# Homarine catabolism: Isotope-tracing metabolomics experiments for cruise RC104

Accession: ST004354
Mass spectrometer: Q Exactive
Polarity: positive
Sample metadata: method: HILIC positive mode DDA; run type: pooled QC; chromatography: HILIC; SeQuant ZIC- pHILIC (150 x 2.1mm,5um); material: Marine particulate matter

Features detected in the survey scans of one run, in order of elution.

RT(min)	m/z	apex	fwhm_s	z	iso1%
14.21	304.937	5.0e4	107	-	-
14.21	328.978	4.0e4	118	-	-
14.21	62.982	1.6e4	84	-	-
14.21	375.116	9.2e3	72	-	-
14.21	261.037	8.0e3	15	-	-
14.23	95.050	4.7e4	11	-	-
14.23	124.004	2.5e4	116	-	-
14.23	202.922	2.0e4	75	-	-
14.23	136.950	1.9e4	80	-	-
14.23	236.897	1.6e4	60	-	-
14.23	278.063	1.6e4	15	-	-
14.23	196.975	1.5e4	53	-	-
14.23	127.039	1.2e4	18	-	-
14.23	137.980	1.2e4	56	-	-
14.23	223.021	1.0e4	68	-	-
14.23	398.936	7.7e3	90	-	-
14.23	151.096	6.7e3	40	-	-
14.26	212.986	6.8e4	120	-	-
14.26	128.954	3.7e4	85	-	-
14.26	237.001	2.8e4	104	-	-
14.26	203.956	2.7e4	87	-	-
14.26	211.952	1.5e4	94	-	-
14.26	260.912	1.4e4	47	-	-
14.26	496.917	1.2e4	43	-	-
14.26	434.930	1.2e4	104	-	-
14.26	301.952	9.5e3	16	-	-
14.26	122.970	9.4e3	10	-	-
14.26	468.905	8.7e3	94	-	-
14.26	161.999	8.5e3	99	-	-
14.26	305.936	8.5e3	81	-	-
14.26	242.996	8.2e3	104	-	-
14.28	154.948	3.4e4	107	-	-
14.28	344.955	2.1e4	91	-	-
14.28	345.916	1.4e4	59	-	-
14.28	368.958	9.2e3	104	-	-
14.28	172.958	8.7e3	56	-	-
14.28	221.987	7.8e3	8	-	-
14.28	112.087	7.2e3	57	-	-
14.28	684.256	7.2e3	20	-	-
14.31	267.976	2.0e4	111	-	-
14.31	197.972	1.6e4	114	-	-
14.31	121.973	1.1e4	76	-	-
14.31	254.966	1.1e4	87	-	-
14.31	186.961	1.0e4	88	-	-
14.31	596.239	6.6e3	14	-	-
14.33	346.950	2.0e4	99	-	-
14.33	190.956	1.9e4	100	-	-
14.33	405.883	1.1e4	75	-	-
14.33	115.557	9.3e3	21	-	-
14.35	245.927	1.3e4	80	-	-
14.35	209.052	7.1e3	16	-	-
14.40	113.071	7.8e3	88	-	-
14.42	334.090	2.3e4	124	-	-
14.45	339.264	6.0e4	192	-	-
14.45	299.981	4.9e4	6	-	-
14.45	240.957	4.7e4	6	-	-
14.45	95.050	4.6e4	9	-	-
14.45	142.939	3.7e4	9	-	-
14.45	258.955	3.1e4	6	-	-
14.45	348.967	3.1e4	6	-	-
14.45	284.004	2.5e4	6	-	-
14.45	315.959	2.0e4	6	-	-
14.45	274.932	1.7e4	6	-	-
14.45	303.903	1.1e4	56	-	-
14.45	141.022	7.2e3	116	-	-
14.47	322.946	2.7e4	6	-	-
14.47	338.924	2.4e4	4	-	-
14.47	284.197	2.4e4	192	-	-
14.47	420.901	2.3e4	7	-	-
14.47	436.879	1.9e4	4	-	-
14.47	272.143	1.8e4	40	-	-
14.47	257.153	1.8e4	7	-	-
14.47	412.891	1.6e4	6	-	-
14.47	371.865	1.1e4	6	-	-
14.47	281.920	1.0e4	9	-	-
14.50	252.144	8.9e3	46	-	-
14.50	117.102	8.1e3	49	-	-
14.50	115.059	7.9e3	11	-	-
14.50	153.051	7.2e3	48	-	-
14.52	230.248	8.0e3	15	-	-
14.52	226.180	7.5e3	53	-	-
14.54	261.037	1.0e4	7	-	-
14.54	336.326	8.1e3	87	-	-
14.54	82.053	7.7e3	14	-	-
14.54	167.107	7.2e3	12	-	-
14.56	139.979	1.1e4	23	-	-
14.56	172.152	1.0e4	59	-	-
14.56	101.079	7.2e3	24	-	-
14.58	222.008	3.0e4	33	-	-
14.58	73.532	2.3e4	24	-	-
14.58	256.263	1.5e4	54	-	-
14.58	828.881	1.2e4	23	-	-
14.58	274.274	1.1e4	82	-	-
14.58	583.916	9.4e3	20	-	-
14.58	128.071	9.2e3	67	-	-
14.58	141.113	7.0e3	30	-	-
14.61	597.959	3.9e4	22	-	-
14.61	278.012	2.1e4	21	-	-
14.61	195.959	1.9e4	36	-	-
14.61	367.007	1.4e4	11	-	-
